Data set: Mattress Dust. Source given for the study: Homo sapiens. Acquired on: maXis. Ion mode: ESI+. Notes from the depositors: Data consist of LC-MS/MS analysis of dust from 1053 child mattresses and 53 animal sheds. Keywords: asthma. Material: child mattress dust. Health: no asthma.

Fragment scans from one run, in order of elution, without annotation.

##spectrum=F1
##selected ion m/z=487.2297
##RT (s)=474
"142.936","8"
"365.143","4"
"367.278","8"
"383.154","7"
"401.164","5"
"407.269","7"
"419.173","10"
"437.181","6"
"487.230","100"

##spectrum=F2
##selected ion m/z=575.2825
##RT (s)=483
"233.184","6"
"277.216","4"
"455.332","8"
"456.342","3"
"495.328","4"
"573.393","3"
"575.283","100"

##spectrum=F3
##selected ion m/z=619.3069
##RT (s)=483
"499.360","9"
"500.368","2"
"617.355","2"
"617.427","2"
"619.308","100"

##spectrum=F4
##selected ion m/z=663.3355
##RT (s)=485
"543.385","2"
"544.383","1"
"545.394","1"
"563.400","1"
"583.387","1"
"663.337","100"

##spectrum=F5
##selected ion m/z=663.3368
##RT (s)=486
"543.390","7"
"562.396","2"
"563.408","3"
"663.337","100"

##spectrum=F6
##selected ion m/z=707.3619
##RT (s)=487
"587.415","3"
"588.400","2"
"606.426","3"
"607.427","4"
"707.361","100"

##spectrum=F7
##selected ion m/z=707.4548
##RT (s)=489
"707.362","30"
"707.454","100"

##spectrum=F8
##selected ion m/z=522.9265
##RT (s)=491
"114.010","14"
"116.004","8"
"127.018","93"
"128.021","9"
"129.015","38"
"142.005","100"
"143.007","9"
"144.002","36"
"161.986","29"
"163.983","32"
"167.983","28"
"169.981","8"
"217.029","13"
"333.967","36"
"334.969","10"
"335.967","39"
"337.966","8"
"341.937","7"

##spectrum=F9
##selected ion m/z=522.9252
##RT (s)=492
"114.010","6"
"127.017","81"
"128.022","8"
"129.014","26"
"142.005","100"
"143.009","10"
"144.002","34"
"161.986","35"
"162.990","7"
"163.983","35"
"167.983","21"
"169.981","11"
"217.029","12"
"227.199","58"
"333.969","49"
"334.976","5"
"335.966","25"
"341.939","11"

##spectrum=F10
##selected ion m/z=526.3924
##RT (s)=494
"127.017","16"
"128.021","8"
"129.014","20"
"142.003","14"
"143.010","6"
"144.002","26"
"161.985","9"
"163.985","13"
"165.981","8"
"167.982","7"
"169.983","4"
"177.114","5"
"217.031","6"
"227.199","100"
"228.200","12"
"334.971","4"
"335.962","4"
"337.968","6"

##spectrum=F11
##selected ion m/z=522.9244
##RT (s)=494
"114.008","16"
"127.017","69"
"128.021","11"
"129.014","27"
"142.004","100"
"143.008","11"
"144.001","25"
"161.986","39"
"163.982","21"
"167.982","24"
"169.983","7"
"217.025","10"
"219.024","7"
"227.200","51"
"333.970","28"
"334.972","8"
"335.965","20"
"341.932","8"

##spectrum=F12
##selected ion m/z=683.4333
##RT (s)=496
"682.436","2"
"683.432","100"

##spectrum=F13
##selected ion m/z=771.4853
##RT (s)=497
"771.485","100"

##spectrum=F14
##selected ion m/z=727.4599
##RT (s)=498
"727.460","100"

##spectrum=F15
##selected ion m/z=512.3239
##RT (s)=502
"133.085","7"
"144.075","2"
"177.108","3"
"233.071","2"
"289.160","6"
"290.162","3"
"333.187","8"
"375.205","3"
"377.211","4"
"378.209","3"
"385.173","3"
"509.331","8"
"509.815","6"
"510.329","6"
"512.323","100"

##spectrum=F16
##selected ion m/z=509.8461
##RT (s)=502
"133.086","4"
"171.065","3"
"177.111","4"
"289.161","3"
"333.189","4"
"507.329","100"
"508.332","43"

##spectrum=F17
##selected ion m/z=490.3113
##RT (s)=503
"133.084","7"
"144.075","7"
"166.089","3"
"177.114","7"
"221.145","3"
"289.159","4"
"333.187","4"
"375.200","4"
"377.211","5"
"421.243","2"
"487.299","3"
"487.804","7"
"488.308","3"
"488.370","3"
"490.311","100"

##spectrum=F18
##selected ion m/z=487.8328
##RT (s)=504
"121.065","23"
"133.086","100"
"144.076","78"
"166.091","49"
"177.110","90"
"221.136","33"
"240.109","25"
"247.203","26"
"289.162","37"
"291.226","33"
"333.189","42"
"375.204","35"
"378.218","25"
"391.197","32"
"419.220","47"
"481.263","30"

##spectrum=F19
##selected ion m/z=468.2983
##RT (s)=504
"133.084","5"
"144.075","4"
"166.089","2"
"177.113","2"
"221.132","2"
"289.163","4"
"331.171","2"
"333.186","6"
"377.213","3"
"385.169","3"
"465.296","8"
"465.790","5"
"466.304","3"
"468.298","100"

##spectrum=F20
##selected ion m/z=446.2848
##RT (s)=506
"133.087","11"
"189.040","8"
"207.053","5"
"377.213","7"
"443.277","7"
"443.322","10"
"443.776","15"
"444.279","5"
"444.337","7"
"446.283","100"

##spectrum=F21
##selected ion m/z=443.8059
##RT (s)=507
"121.063","40"
"133.087","39"
"144.075","46"
"165.090","76"
"177.109","39"
"188.100","39"
"189.045","40"
"233.070","100"
"289.165","55"
"437.241","45"

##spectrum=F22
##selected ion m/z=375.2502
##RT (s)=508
"189.040","7"
"207.052","5"
"277.094","6"
"355.217","6"
"375.249","100"

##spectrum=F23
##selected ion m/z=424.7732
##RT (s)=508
"324.324","100"
"325.325","9"
"385.178","4"
"424.768","5"

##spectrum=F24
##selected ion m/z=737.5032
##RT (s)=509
"133.088","1"
"737.503","100"

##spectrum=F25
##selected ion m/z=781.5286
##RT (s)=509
"781.527","100"

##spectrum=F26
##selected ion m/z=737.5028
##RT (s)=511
"177.110","1"
"737.502","100"

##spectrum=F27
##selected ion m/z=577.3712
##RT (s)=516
"575.412","34"
"577.372","100"

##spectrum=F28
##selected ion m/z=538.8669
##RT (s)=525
"133.085","100"
"144.076","56"
"166.088","29"
"177.110","68"
"221.141","30"
"283.257","36"
"289.162","43"
"333.185","59"
"334.187","24"
"340.320","40"
"377.210","49"
"443.295","25"
"507.286","26"

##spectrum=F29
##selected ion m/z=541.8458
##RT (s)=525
"133.086","11"
"144.076","7"
"177.113","8"
"283.261","4"
"333.188","7"
"334.188","6"
"340.320","12"
"341.322","12"
"377.218","5"
"429.268","5"
"538.836","4"
"541.843","100"

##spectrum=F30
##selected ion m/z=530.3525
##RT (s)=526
"102.065","88"
"166.085","89"
"289.166","100"

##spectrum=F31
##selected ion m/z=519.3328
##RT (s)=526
"133.085","7"
"144.076","6"
"162.989","4"
"166.088","5"
"177.112","8"
"221.140","5"
"289.158","3"
"333.186","6"
"357.207","3"
"359.205","5"
"375.225","4"
"377.212","4"
"378.212","3"
"419.215","4"
"516.321","3"
"516.825","5"
"517.371","81"
"519.333","100"

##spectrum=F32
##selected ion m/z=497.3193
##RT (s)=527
"117.090","2"
"133.086","5"
"144.073","5"
"177.114","5"
"221.138","6"
"289.155","3"
"333.187","6"
"334.188","2"
"377.214","5"
"419.223","4"
"420.224","2"
"427.213","3"
"443.302","3"
"494.318","5"
"494.809","4"
"495.308","3"
"497.318","100"

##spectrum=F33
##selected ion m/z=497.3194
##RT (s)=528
"133.083","9"
"144.076","9"
"166.089","6"
"177.112","6"
"188.100","4"
"221.137","2"
"277.097","2"
"289.157","6"
"333.186","4"
"377.215","6"
"419.225","4"
"421.238","2"
"427.205","2"
"481.260","3"
"494.313","5"
"494.818","6"
"497.318","100"

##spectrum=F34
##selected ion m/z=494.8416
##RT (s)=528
"102.068","34"
"133.084","100"
"144.076","51"
"166.088","31"
"177.110","76"
"199.121","16"
"221.137","22"
"233.071","19"
"289.159","16"
"333.189","38"
"334.192","16"
"375.203","20"
"377.214","36"
"419.228","26"
"427.202","18"
"435.220","18"
"437.232","16"
"481.265","28"

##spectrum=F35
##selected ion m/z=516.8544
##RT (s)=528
"133.085","100"
"144.075","55"
"177.110","94"
"188.103","83"
"221.136","59"
"333.189","97"
"377.220","72"

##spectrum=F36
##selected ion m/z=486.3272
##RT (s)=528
"102.066","36"
"133.085","100"
"289.162","69"
"333.188","63"
"377.207","40"
"427.210","53"

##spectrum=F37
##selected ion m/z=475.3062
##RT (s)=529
"133.085","6"
"144.076","7"
"166.088","2"
"177.112","6"
"217.102","2"
"265.164","3"
"282.277","3"
"287.151","3"
"289.162","3"
"333.191","8"
"375.192","2"
"377.221","4"
"429.266","2"
"437.239","2"
"472.299","5"
"472.801","4"
"473.345","44"
"475.305","100"

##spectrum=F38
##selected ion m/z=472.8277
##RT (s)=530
"133.085","100"
"144.078","30"
"166.087","32"
"177.112","86"
"188.102","21"
"199.091","20"
"199.128","25"
"221.139","25"
"261.132","36"
"289.165","61"
"333.187","60"
"377.215","61"
"385.255","22"
"413.295","27"
"419.229","29"
"421.245","28"
"428.270","23"
"437.234","23"

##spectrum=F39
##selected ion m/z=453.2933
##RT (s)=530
"133.085","14"
"144.078","11"
"289.162","6"
"331.176","7"
"333.190","10"
"375.193","6"
"377.219","6"
"450.281","8"
"450.782","9"
"453.293","100"

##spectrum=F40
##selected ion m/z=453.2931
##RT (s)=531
"133.083","5"
"144.074","6"
"177.112","6"
"189.041","4"
"289.158","3"
"333.186","10"
"377.209","5"
"429.283","4"
"450.284","7"
"450.782","10"
"453.293","100"

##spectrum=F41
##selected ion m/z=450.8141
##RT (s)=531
"133.084","41"
"144.077","32"
"145.017","33"
"166.086","22"
"177.110","18"
"188.104","18"
"289.169","27"
"333.187","34"
"369.296","100"
"377.212","29"
"378.222","23"
"413.285","20"
"428.276","22"
"428.761","23"

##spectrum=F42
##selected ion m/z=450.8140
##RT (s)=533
"333.192","3"
"369.296","100"
"370.298","32"

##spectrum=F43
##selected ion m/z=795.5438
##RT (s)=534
"795.543","100"

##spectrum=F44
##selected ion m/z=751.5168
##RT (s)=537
"133.086","2"
"751.516","100"

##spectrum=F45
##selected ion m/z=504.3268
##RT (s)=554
"144.074","6"
"166.089","6"
"177.109","5"
"333.192","6"
"375.195","3"
"377.211","4"
"501.325","6"
"501.375","7"
"502.382","4"
"504.324","100"

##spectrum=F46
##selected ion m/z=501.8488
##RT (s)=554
"124.080","61"
"133.085","100"
"144.073","59"
"177.111","88"
"221.135","73"
"289.153","82"
"309.194","66"
"333.187","69"
"334.188","48"
"377.214","49"
"378.215","45"
"421.245","47"
"481.254","49"

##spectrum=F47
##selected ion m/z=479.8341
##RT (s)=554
"102.067","21"
"133.085","100"
"144.076","61"
"166.090","36"
"177.109","71"
"210.117","19"
"221.142","32"
"240.113","25"
"265.159","20"
"289.160","31"
"333.186","37"
"375.197","38"
"377.209","23"
"437.243","23"
"457.298","24"
"457.804","19"

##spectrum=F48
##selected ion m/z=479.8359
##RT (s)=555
"133.085","100"
"144.076","52"
"166.090","26"
"177.111","81"
"178.116","32"
"199.097","35"
"289.159","39"
"333.192","38"
"375.195","45"
"377.214","51"
"413.291","28"
"419.220","33"
"427.302","24"
"457.314","37"
"463.250","31"

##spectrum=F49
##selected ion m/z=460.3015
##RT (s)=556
"133.084","4"
"166.084","3"
"177.111","3"
"221.137","5"
"333.191","3"
"377.207","5"
"437.233","3"
"457.299","6"
"457.795","7"
"460.301","100"

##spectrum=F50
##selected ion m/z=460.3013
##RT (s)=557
"133.086","3"
"144.075","4"
"177.111","6"
"233.069","3"
"289.163","3"
"333.191","8"
"457.283","3"
"457.802","5"
"460.301","100"

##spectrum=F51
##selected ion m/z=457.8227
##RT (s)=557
"133.085","83"
"144.076","97"
"166.091","41"
"177.111","85"
"289.167","59"
"334.185","52"
"377.216","100"
"419.229","42"
"435.216","49"
"437.234","43"

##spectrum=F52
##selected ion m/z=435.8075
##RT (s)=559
"133.083","86"
"177.114","100"
"277.105","51"
"333.186","53"

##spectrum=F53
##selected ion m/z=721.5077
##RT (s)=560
"721.509","100"

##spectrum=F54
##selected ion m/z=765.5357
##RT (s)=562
"765.533","100"

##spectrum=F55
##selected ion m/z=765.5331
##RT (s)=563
"765.531","100"

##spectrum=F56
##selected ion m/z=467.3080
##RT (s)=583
"133.089","8"
"144.076","14"
"166.090","9"
"177.109","11"
"188.099","9"
"289.161","9"
"464.300","13"
"467.308","100"

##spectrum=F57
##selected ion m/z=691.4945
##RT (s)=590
"691.494","100"

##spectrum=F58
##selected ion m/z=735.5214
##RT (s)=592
"735.522","100"

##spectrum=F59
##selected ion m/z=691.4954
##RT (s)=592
"691.496","100"
"691.688","2"

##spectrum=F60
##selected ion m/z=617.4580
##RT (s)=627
"617.459","100"
